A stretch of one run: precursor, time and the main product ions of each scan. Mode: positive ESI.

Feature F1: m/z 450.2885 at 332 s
# Mass	RelativeIntensity
84.0792	7
95.0888	7
165.0899	54
173.0228	6
175.1103	6
189.1248	21
190.9689	7
278.2845	100
279.2875	20
296.2897	20
297.3010	6
313.2699	44
348.3267	10
432.2922	6

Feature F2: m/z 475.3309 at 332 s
# Mass	RelativeIntensity
120.9636	13
165.0906	100
166.0928	16
195.0062	46
255.2096	33
256.2153	10
313.2720	59
353.2659	10
412.3195	17
413.3236	18
415.2159	19
433.2307	100
434.2336	20
449.2006	16

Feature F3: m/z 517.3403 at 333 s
# Mass	RelativeIntensity
86.0945	8
104.1064	15
124.9976	10
141.0715	4
146.9816	11
162.1137	10
184.0732	100
313.2743	11
333.1538	4
351.2474	4
449.1983	5
459.2511	6
515.2889	4
515.3344	45

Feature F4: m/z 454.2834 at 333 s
# Mass	RelativeIntensity
98.9832	2
155.0104	4
239.2362	4
282.2794	18
283.2825	4
313.2736	100
314.2769	21

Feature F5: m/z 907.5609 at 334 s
# Mass	RelativeIntensity
198.0535	2
216.0631	7
282.2826	6
313.2740	100
314.2769	20
393.2402	10
394.2448	2
436.2832	24
437.2856	6
454.2934	81
455.2974	20
456.3005	3

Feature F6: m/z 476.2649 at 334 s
# Mass	RelativeIntensity
120.9625	6
165.0889	37
195.0022	25
228.9800	7
308.9448	14
313.2758	55
314.2790	16
353.2640	7
415.2251	21
433.2325	100
434.2365	24
449.1979	17
450.2010	6
467.2114	5

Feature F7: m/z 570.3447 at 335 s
# Mass	RelativeIntensity
86.0944	2
104.1054	17
124.9990	6
184.0729	100
185.0759	6
258.1084	2
295.2240	3
297.2048	24
298.2078	4
552.3429	2

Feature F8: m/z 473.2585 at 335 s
# Mass	RelativeIntensity
161.1301	13
165.0911	33
195.0021	14
255.2121	58
256.2140	14
308.9464	12
313.2747	52
365.2819	22
394.3126	27
412.3203	50
413.3219	22
415.2250	16
433.2329	100
449.1972	29

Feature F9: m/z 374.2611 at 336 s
# Mass	RelativeIntensity
107.0484	6
123.0428	100
124.0465	4
131.0451	4
145.0648	4
147.0825	4
149.0591	20
159.0836	3
163.0740	14
175.0742	6
177.0940	3
203.1061	3
273.1812	3
301.1782	11

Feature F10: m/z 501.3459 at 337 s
# Mass	RelativeIntensity
86.0950	6
104.1053	30
105.1097	7
184.0728	100
185.0756	39
186.0778	38
203.0657	8
332.2970	7
337.2704	11
363.2881	10
480.3406	6
498.3398	9
499.3436	14
499.3747	12

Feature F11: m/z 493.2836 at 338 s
# Mass	RelativeIntensity
104.1057	14
124.9987	5
184.0730	100
258.1111	3
313.2739	5
478.3301	4

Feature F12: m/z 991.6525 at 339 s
# Mass	RelativeIntensity
104.1058	8
184.0729	19
478.3296	5
496.3403	100
497.3435	25
498.3464	3

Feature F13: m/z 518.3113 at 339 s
# Mass	RelativeIntensity
104.1057	31
146.9814	19
184.0728	4
313.2743	25
314.2773	6
415.2216	3
459.2487	100
460.2523	22
461.2535	3
478.3286	4

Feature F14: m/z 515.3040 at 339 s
# Mass	RelativeIntensity
104.1057	46
146.9813	18
184.0730	8
198.9663	3
216.9796	6
240.1004	4
313.2742	29
334.9613	3
449.1985	4
459.2490	100
460.2522	5
478.2647	3
478.3301	13
479.3302	4

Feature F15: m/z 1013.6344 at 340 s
# Mass	RelativeIntensity
104.1056	33
184.0726	3
459.2492	41
460.2520	9
496.3398	6
510.3573	3
515.3182	2
518.3222	100
519.3267	26
520.3309	5

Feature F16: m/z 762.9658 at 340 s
# Mass	RelativeIntensity
104.1057	100
105.1092	4
184.0725	20
313.2744	7
459.2478	30
460.2563	8
478.3324	18
479.3365	5
485.7746	4
496.3437	10
515.3156	6
518.3212	18
519.3311	4
555.1786	5

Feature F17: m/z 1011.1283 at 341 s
# Mass	RelativeIntensity
104.1058	40
105.1091	2
184.0726	3
459.2495	38
460.2518	6
496.3413	8
497.3443	3
510.3577	4
515.3168	2
518.3230	100
519.3262	16
520.3258	3

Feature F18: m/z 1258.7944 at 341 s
# Mass	RelativeIntensity
104.1053	100
105.1065	8
184.0736	15
459.2448	11
478.3301	7
496.3397	52
497.3432	13
510.3560	22
511.3627	7
518.3207	65
519.3289	13
763.4947	6
1010.6437	7
1013.6497	8

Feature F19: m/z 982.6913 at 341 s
# Mass	RelativeIntensity
104.1055	22
184.0733	21
459.2505	38
460.2520	8
478.3301	4
496.3409	50
497.3430	14
498.3454	2
518.3228	100
519.3252	25
520.3297	3

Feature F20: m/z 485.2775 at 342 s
# Mass	RelativeIntensity
98.9826	6
109.0998	3
155.0090	12
173.0210	6
239.2373	4
247.0569	2
257.2505	3
313.2736	100
314.2775	19
315.2826	2

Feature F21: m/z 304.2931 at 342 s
# Mass	RelativeIntensity
91.0529	32
102.0906	5
136.9275	5
153.0851	4
168.9953	6
172.9543	8
190.9660	8
212.2363	100
213.2397	14
228.9813	6
237.9989	6
246.9947	6
302.2990	6

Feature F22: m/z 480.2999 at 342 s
# Mass	RelativeIntensity
109.0978	4
135.1159	9
137.0963	6
149.1334	7
163.1515	5
165.0903	50
166.0931	7
184.0734	5
205.1228	5
247.2390	4
265.2564	4
308.2965	6
339.2883	100
340.2924	22

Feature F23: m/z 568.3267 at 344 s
# Mass	RelativeIntensity
86.0953	9
104.1049	34
133.0664	6
146.9817	10
184.0725	100
185.0737	8
246.9878	6
251.1580	8
363.2895	9
449.1958	8
509.2632	96
510.2702	45
511.2668	7
568.3343	7

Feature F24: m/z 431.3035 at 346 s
# Mass	RelativeIntensity
106.0480	40
116.0323	15
121.0990	17
145.0596	87
149.0954	100
150.0966	14
159.1167	14
163.0723	19
171.0400	17
175.1085	20
189.1277	68
233.2271	18
251.2365	15
280.2607	33

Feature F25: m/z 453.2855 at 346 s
# Mass	RelativeIntensity
95.0876	15
109.1018	8
128.0297	24
155.0140	8
184.0728	10
185.0544	10
195.0632	8
227.0590	10
251.0863	8
313.2741	29
348.2410	9
366.2622	100
367.2636	38
435.2824	27

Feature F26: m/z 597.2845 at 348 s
# Mass	RelativeIntensity
112.0734	15
135.0396	8
141.0657	6
161.0628	6
169.0682	10
197.0623	11
199.0744	10
201.0551	94
202.0573	11
227.0714	56
228.0736	22
286.1429	100
287.1431	20
312.1584	28

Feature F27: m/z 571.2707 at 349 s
# Mass	RelativeIntensity
112.0747	41
135.0437	17
175.0379	16
201.0537	100
260.1268	16
286.1431	76
287.1462	14
310.1478	12
338.1422	18
345.1126	13
373.1075	24
458.1952	33
459.1963	12
571.2764	24

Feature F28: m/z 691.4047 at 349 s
# Mass	RelativeIntensity
123.0371	7
161.0965	4
184.0750	5
189.1638	6
193.0738	3
199.1204	7
217.1579	5
235.1732	3
257.1525	100
258.1558	13
275.1642	8
298.1776	3
357.2040	56
358.2069	15

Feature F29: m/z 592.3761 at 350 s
# Mass	RelativeIntensity
112.0824	3
115.0862	6
140.0786	3
157.0956	9
158.0851	4
182.0914	14
199.1190	20
200.1044	7
201.1064	2
217.1298	100
218.1327	8
261.0954	7
286.1503	3
320.1365	9

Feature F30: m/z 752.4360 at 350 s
# Mass	RelativeIntensity
162.0234	15
165.0912	23
179.0476	47
180.0475	3
205.1250	3
233.0604	21
290.0858	4
291.0648	3
308.0897	100
309.0944	14
310.0926	4
427.3589	9
574.4371	4
592.4383	4

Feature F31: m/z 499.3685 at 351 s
# Mass	RelativeIntensity
104.1059	12
124.9987	5
165.0930	2
184.0725	100
185.0765	8
313.2705	4
337.2715	6
339.2852	2
415.3195	2
459.2468	8
469.3711	3
475.2190	2
496.3410	4
497.3541	5

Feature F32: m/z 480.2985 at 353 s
# Mass	RelativeIntensity
95.0844	4
98.9820	3
121.0993	4
135.1125	3
155.0103	5
165.0905	47
166.0931	5
173.0203	3
265.2512	3
308.2934	22
309.2975	4
339.2888	100
340.2925	25
341.2980	3

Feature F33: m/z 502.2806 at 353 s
# Mass	RelativeIntensity
120.9668	17
184.0071	13
202.0171	13
264.2679	17
337.2756	34
338.2684	14
339.2876	56
441.2330	19
459.2482	100
460.2497	31
469.3645	20
475.2124	15
499.3764	77
500.3801	50

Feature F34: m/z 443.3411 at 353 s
# Mass	RelativeIntensity
121.0963	10
147.1129	12
149.0969	17
159.1189	15
161.1353	8
163.1489	13
165.0913	100
166.1033	13
177.1610	12
189.1261	19
189.1630	17
203.1798	18
231.1748	11
249.1755	15

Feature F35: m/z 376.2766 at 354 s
# Mass	RelativeIntensity
107.0463	7
123.0428	100
124.0459	7
133.0651	6
137.0607	4
145.0653	4
147.0783	3
149.0598	10
150.0608	3
163.0737	14
177.0934	5
275.1902	3
285.1847	3
303.1957	9

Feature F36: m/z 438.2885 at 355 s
# Mass	RelativeIntensity
98.9858	3
155.0098	5
266.2839	100
267.2860	19
284.2940	26
285.2968	4
364.2626	5
420.2819	5
438.2945	5

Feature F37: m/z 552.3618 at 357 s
# Mass	RelativeIntensity
97.1016	7
151.0743	100
152.0780	10
165.0900	12
177.0909	13
184.0696	11
191.1062	40
192.1088	8
205.1237	7
219.1389	11
240.0981	7
413.3434	14
451.2122	8
473.3392	11

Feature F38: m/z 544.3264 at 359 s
# Mass	RelativeIntensity
86.0944	4
104.1057	35
146.9811	21
184.0727	33
240.0959	2
339.2876	20
340.2929	8
441.2347	5
475.2118	3
485.2632	100
486.2667	21
487.2692	4
504.3457	3

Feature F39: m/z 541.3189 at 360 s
# Mass	RelativeIntensity
104.1055	47
124.9986	2
146.9812	19
184.0736	9
240.1001	6
254.9911	3
334.9646	2
339.2229	5
339.2893	32
441.2358	3
475.2170	6
485.2628	100
486.2630	5
504.3458	10

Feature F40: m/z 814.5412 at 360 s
# Mass	RelativeIntensity
104.1059	39
146.9798	7
184.0731	8
339.2859	4
340.2912	3
485.2636	100
486.2674	26
487.2711	2
522.3561	6
523.3666	3
544.3377	93
545.3407	29
546.3334	4
552.5298	2

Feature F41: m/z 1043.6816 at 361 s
# Mass	RelativeIntensity
104.1058	15
184.0737	25
504.3452	6
522.3562	100
523.3593	24
524.3618	4
544.3369	3

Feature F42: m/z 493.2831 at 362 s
# Mass	RelativeIntensity
104.1053	8
123.0804	4
125.0007	8
133.1026	5
135.1184	5
149.1301	7
155.0099	16
156.0460	10
165.0894	17
184.0730	100
202.0516	7
265.2491	5
339.2856	19
455.3032	9

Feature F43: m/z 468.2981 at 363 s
# Mass	RelativeIntensity
93.0676	6
95.0857	6
98.9827	32
121.0959	5
123.1166	4
149.0958	23
155.0103	45
175.1485	6
189.1268	21
190.1296	7
296.2957	23
297.2966	4
327.2898	100
328.2888	15

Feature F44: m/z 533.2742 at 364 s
# Mass	RelativeIntensity
176.9922	44
184.0702	14
195.0018	100
269.0350	21
327.2921	8
339.2899	65
340.2938	11
441.2328	14
459.2476	12
473.2582	12
475.2079	15
515.2668	9
516.2825	10
531.3743	7

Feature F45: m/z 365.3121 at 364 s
# Mass	RelativeIntensity
155.0855	28
169.0987	29
170.1069	37
171.1152	36
182.1086	22
184.1260	22
196.1243	32
210.1391	25
211.1479	100
212.1557	21
252.1862	34
253.1904	23
283.2402	59
297.2560	28

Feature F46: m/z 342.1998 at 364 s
# Mass	RelativeIntensity
131.0473	13
135.0430	100
136.0471	10
138.0881	7
159.0427	8
159.0779	6
161.0586	11
166.1192	6
185.0950	5
187.0738	4
187.1454	4
189.0905	6
199.1079	6
229.1216	16

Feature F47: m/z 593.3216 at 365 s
# Mass	RelativeIntensity
180.1009	46
181.1027	5
273.1585	3
299.1380	2
301.0962	2
301.1552	100
302.1585	22
308.1243	14

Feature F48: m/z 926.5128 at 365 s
# Mass	RelativeIntensity
171.1140	25
183.1503	16
339.2889	17
343.1455	18
371.1381	100
372.1447	17
484.2236	78
485.2273	20
491.2764	20
597.3028	55
668.3511	32
669.3451	17
739.3751	27
810.4183	19

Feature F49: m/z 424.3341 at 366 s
# Mass	RelativeIntensity
85.0271	100
95.0829	15
97.0620	18
105.0694	18
107.0860	15
109.1012	19
121.0997	15
137.1307	16
144.0744	13
144.1015	44
151.0741	15
161.1309	18
263.2347	19
283.1859	18

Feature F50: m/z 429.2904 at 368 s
# Mass	RelativeIntensity
107.0868	19
139.1107	19
147.1166	20
159.0792	19
173.0956	31
185.1325	28
229.1569	40
267.1727	45
285.1846	34
297.2208	22
315.2339	25
393.2808	40
411.2913	100
412.2933	21

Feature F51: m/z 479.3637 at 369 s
# Mass	RelativeIntensity
95.0872	5
98.9805	5
151.0743	6
155.0089	11
165.0908	100
166.0956	11
175.1058	5
177.0886	5
184.0724	9
191.1048	11
203.1051	20
205.1240	16
231.1447	9
425.3386	9

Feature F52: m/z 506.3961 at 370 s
# Mass	RelativeIntensity
104.1056	100
105.1073	3
132.1019	29
133.1064	4
165.0946	3
184.0721	19
503.3604	3

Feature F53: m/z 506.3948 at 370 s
# Mass	RelativeIntensity
86.0942	2
104.1056	100
105.1084	8
132.1006	29
133.1051	3
184.0728	6

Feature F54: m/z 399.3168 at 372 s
# Mass	RelativeIntensity
109.0998	9
115.9585	15
117.9578	23
137.0589	100
145.1019	11
148.9607	10
163.0731	18
177.0917	60
179.0400	9
191.1056	23
192.1066	10
247.9322	11
337.1989	11
375.9568	11

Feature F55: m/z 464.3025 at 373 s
# Mass	RelativeIntensity
115.0831	6
119.0481	10
135.1160	10
149.0953	20
151.0723	7
161.0808	6
165.0872	8
167.0679	14
182.0858	8
189.1247	10
211.1482	6
292.3008	100
293.3011	35
310.3098	47

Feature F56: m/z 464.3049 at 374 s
# Mass	RelativeIntensity
104.1064	5
136.0741	8
142.0241	6
149.0977	12
151.0792	5
177.0944	4
182.0801	5
189.1280	9
292.3002	100
293.3023	27
310.3080	26
390.2837	8
446.3009	5
464.3068	7

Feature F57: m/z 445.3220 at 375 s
# Mass	RelativeIntensity
107.0801	5
109.0611	5
123.0798	5
149.0957	11
151.0737	100
152.0795	11
159.1165	4
163.0771	4
163.1094	6
177.0960	5
191.1049	42
203.1068	5
205.1230	11
225.0427	6

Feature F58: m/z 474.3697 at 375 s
# Mass	RelativeIntensity
104.1051	100
132.0983	19
149.0972	12
165.0847	11
177.1655	16
187.1468	9
189.1638	24
201.1646	10
203.1809	14
205.1264	9
205.1565	26
295.2385	8
472.3351	8
474.3759	71

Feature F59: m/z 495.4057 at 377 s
# Mass	RelativeIntensity
104.1065	20
124.9945	10
136.0770	5
145.0889	6
149.0795	5
151.0719	5
155.0059	13
165.0906	5
171.1125	5
184.0722	100
185.0751	6
198.1231	5
335.1737	7
495.4116	30

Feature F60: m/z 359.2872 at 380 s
# Mass	RelativeIntensity
93.0685	56
95.0848	52
107.0846	97
109.0986	69
119.0844	32
121.1002	72
123.1156	29
133.1003	51
135.1164	100
147.1175	43
149.1321	97
163.1476	46
187.1490	35
195.1381	41

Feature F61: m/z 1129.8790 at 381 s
# Mass	RelativeIntensity
149.1312	6
163.1488	7
177.1636	7
191.1780	4
195.1399	6
245.2260	5
249.1850	9
263.2012	5
323.2730	15
341.2841	28
342.2891	6
359.2945	100
360.2992	22
377.3067	6

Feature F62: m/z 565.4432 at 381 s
# Mass	RelativeIntensity
95.0839	23
121.0979	23
135.1161	40
149.1315	33
163.1488	21
181.1221	19
189.1634	18
195.1395	29
249.1850	30
263.2000	24
323.2748	34
341.2814	33
359.2944	100
360.2983	22

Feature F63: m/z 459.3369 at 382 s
# Mass	RelativeIntensity
105.0678	4
107.0834	5
119.0852	7
121.1005	5
133.1034	4
147.1160	7
149.0958	100
150.0994	13
163.1435	4
165.0915	9
175.1469	4
397.2538	5
415.2498	8
433.2630	12

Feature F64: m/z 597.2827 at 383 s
# Mass	RelativeIntensity
112.0733	18
135.0431	22
141.0683	17
169.0648	42
201.0532	41
227.0703	100
228.0717	19
260.1320	17
286.1441	81
287.1488	25
310.1391	19
312.1586	60
512.2066	16
595.2770	19

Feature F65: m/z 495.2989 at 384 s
# Mass	RelativeIntensity
98.9827	39
104.1067	5
121.1025	4
155.0098	100
156.0121	8
165.0904	4
173.0191	8
184.0722	27
229.0466	5
313.2726	3
335.2578	3
353.3008	9
415.2480	6
434.2653	4

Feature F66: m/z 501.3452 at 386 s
# Mass	RelativeIntensity
119.0854	13
155.0074	16
156.1374	15
193.0821	14
193.1220	16
327.2905	17
335.2559	12
336.2557	12
337.2708	17
415.1767	12
433.2628	32
451.2811	13
499.2885	17
499.3344	100

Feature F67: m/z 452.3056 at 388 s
# Mass	RelativeIntensity
95.0844	3
137.0570	14
145.1038	7
177.0920	11
273.1903	3
280.3001	100
281.3051	24
298.3104	23
299.3169	5
378.2758	5
379.2759	8
434.3047	4
449.2556	4

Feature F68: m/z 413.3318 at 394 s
# Mass	RelativeIntensity
95.0827	7
109.0989	7
123.0736	11
135.0815	11
149.0945	23
151.0748	100
157.0846	10
163.1100	15
177.0882	7
191.1060	36
193.1145	7
205.1213	14
209.0811	9
239.1231	7

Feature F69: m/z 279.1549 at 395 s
# Mass	RelativeIntensity
105.0659	3
121.0251	6
128.9827	4
149.0220	100
150.0250	10
167.0340	3
218.1088	4
219.0603	5
221.1025	3
239.1344	13
243.1234	4
257.1399	15
275.1502	48
276.1522	5

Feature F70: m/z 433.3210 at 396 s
# Mass	RelativeIntensity
133.1000	6
135.1140	4
147.1152	7
149.1330	4
159.1146	7
161.1318	48
162.1351	5
163.1111	5
199.1465	4
255.2106	41
256.2137	13
273.2216	100
274.2223	18
415.3183	9

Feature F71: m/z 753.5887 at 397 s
# Mass	RelativeIntensity
135.1161	9
149.1312	11
163.1468	10
177.1636	8
195.1373	15
209.1536	9
223.1686	6
245.2265	6
249.1844	11
263.2004	8
323.2738	11
341.2838	19
359.2941	100
360.2973	28

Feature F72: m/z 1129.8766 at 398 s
# Mass	RelativeIntensity
149.1315	3
163.1474	2
195.1380	3
209.1534	3
223.1691	3
245.2263	3
249.1850	3
263.2004	2
323.2734	5
341.2839	14
342.2874	3
359.2939	100
360.2974	24
361.3008	3

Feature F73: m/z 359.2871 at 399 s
# Mass	RelativeIntensity
93.0682	29
95.0843	45
107.0835	55
109.0989	48
121.0994	67
133.0999	30
135.1155	100
147.1154	34
149.1315	76
161.1314	23
163.1478	30
189.1630	22
195.1380	22
203.1792	20

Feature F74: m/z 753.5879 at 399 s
# Mass	RelativeIntensity
135.1156	7
149.1313	11
163.1476	9
177.1630	7
181.1215	5
195.1376	13
209.1534	8
245.2264	5
249.1848	9
263.2005	8
323.2729	12
341.2835	17
359.2939	100
360.2974	27

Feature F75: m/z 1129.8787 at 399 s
# Mass	RelativeIntensity
149.1314	3
163.1476	3
195.1372	3
209.1535	3
223.1689	3
245.2261	2
249.1848	3
263.2008	3
323.2729	5
341.2832	14
342.2872	3
359.2940	100
360.2975	24
361.3006	3

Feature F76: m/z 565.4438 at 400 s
# Mass	RelativeIntensity
109.1000	13
135.1150	25
149.1307	31
163.1468	20
177.1635	19
181.1224	14
195.1374	32
209.1546	16
249.1853	23
263.1985	21
323.2731	23
341.2847	20
359.2950	100
360.2968	26

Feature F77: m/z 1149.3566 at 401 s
# Mass	RelativeIntensity
149.1306	5
341.2834	10
357.2786	7
359.2945	83
360.2974	26
399.2867	100
400.2901	16
737.0578	5
755.5310	29
756.5350	17
757.5401	5
773.5429	16
774.5415	9
1114.8131	5

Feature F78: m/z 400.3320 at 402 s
# Mass	RelativeIntensity
95.0849	34
107.0843	55
109.1001	52
121.0994	70
135.1161	100
147.1163	33
149.1313	98
163.1468	56
187.1483	42
189.1633	33
203.1810	31
213.1633	31
323.2736	48
359.2944	49

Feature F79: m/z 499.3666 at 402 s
# Mass	RelativeIntensity
110.1010	4
124.9960	4
155.0085	5
184.0756	9
397.2349	10
415.2494	23
433.2638	57
434.2639	4
451.2715	44
452.2776	8
469.3662	26
470.3737	9
497.3601	14
499.3738	100

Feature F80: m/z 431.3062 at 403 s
# Mass	RelativeIntensity
133.0998	18
147.1153	27
149.0970	28
151.0728	35
161.1330	22
173.1339	27
187.1464	25
255.2106	80
273.2206	100
281.2239	18
287.1977	17
299.2351	46
413.3057	32
429.3185	74

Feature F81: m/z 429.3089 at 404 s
# Mass	RelativeIntensity
115.0341	61
121.0658	35
147.1177	55
149.0943	100
151.0757	51
159.1143	34
161.1307	28
199.1477	29
269.1912	60
281.2285	38
287.1994	48
299.2408	37
395.2908	44
413.3090	29

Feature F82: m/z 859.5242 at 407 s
# Mass	RelativeIntensity
184.0721	70
289.1511	59
295.1591	60
319.2071	53
413.1581	54
413.3651	63
429.3123	100
437.1855	70
498.2540	60
824.2078	57

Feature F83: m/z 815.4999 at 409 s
# Mass	RelativeIntensity
184.0743	53
399.3220	38
437.1795	35
471.3366	77
552.5309	100

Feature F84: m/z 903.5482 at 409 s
# Mass	RelativeIntensity
115.0746	57
286.2386	60
369.0100	70
444.2265	61
455.2824	99
471.2870	71
471.3452	100
472.3713	55
491.2959	56
507.2557	67
570.2836	58

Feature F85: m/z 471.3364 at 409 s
# Mass	RelativeIntensity
91.0590	5
109.0999	7
135.1190	5
165.0921	13
187.1450	7
203.1026	7
246.0206	6
260.1081	6
262.9145	5
321.2747	23
322.2807	16
329.1702	8
387.1046	7
471.3430	100

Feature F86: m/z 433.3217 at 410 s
# Mass	RelativeIntensity
145.0985	9
147.1147	16
151.0742	67
152.0780	16
159.1159	10
161.1319	92
162.1358	12
191.1056	33
253.1944	50
254.1960	10
271.2061	54
272.2097	11
289.2151	100
290.2166	14

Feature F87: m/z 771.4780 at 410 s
# Mass	RelativeIntensity
167.0710	5
184.0749	5
205.0499	2
269.1289	2
298.1696	2
339.2181	2
385.3444	2
397.2725	3
443.0035	2
471.3338	2
473.2836	3
623.4152	3
771.4872	100

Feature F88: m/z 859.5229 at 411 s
# Mass	RelativeIntensity
136.9369	93
181.0863	81
195.0923	95
209.1201	93
269.1447	86
303.1284	86
405.2010	92
489.2422	83
505.2944	80
558.1974	79
559.2513	100
590.1086	87

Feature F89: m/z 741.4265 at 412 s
# Mass	RelativeIntensity
200.1095	64
339.2169	100
447.1770	77
477.2504	78
519.1929	60
603.1534	63
683.4108	64

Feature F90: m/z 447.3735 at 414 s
# Mass	RelativeIntensity
109.0999	2
123.1167	2
147.1141	3
149.0630	2
149.0953	100
150.0995	12
151.0738	17
161.1326	2
165.0929	2
177.0940	3
189.1269	5
191.1047	9
431.2109	3

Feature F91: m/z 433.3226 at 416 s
# Mass	RelativeIntensity
145.0995	4
147.1152	11
148.1203	3
151.0745	3
159.1156	8
161.1317	18
173.1318	10
199.1484	3
255.2104	100
256.2133	19
273.2208	69
274.2244	13
357.2776	5
415.3180	9

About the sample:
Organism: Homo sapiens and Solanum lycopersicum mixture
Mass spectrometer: maXis
Study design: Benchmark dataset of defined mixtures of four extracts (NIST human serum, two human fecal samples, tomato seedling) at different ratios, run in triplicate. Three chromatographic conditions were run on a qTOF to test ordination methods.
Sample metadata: extract: 70/30 methanol/water, SPE Oasis HLB; material: mixture of human serum (NIST SRM 1950), human fecal extracts and tomato seedling extract; serum percent: 50
Project: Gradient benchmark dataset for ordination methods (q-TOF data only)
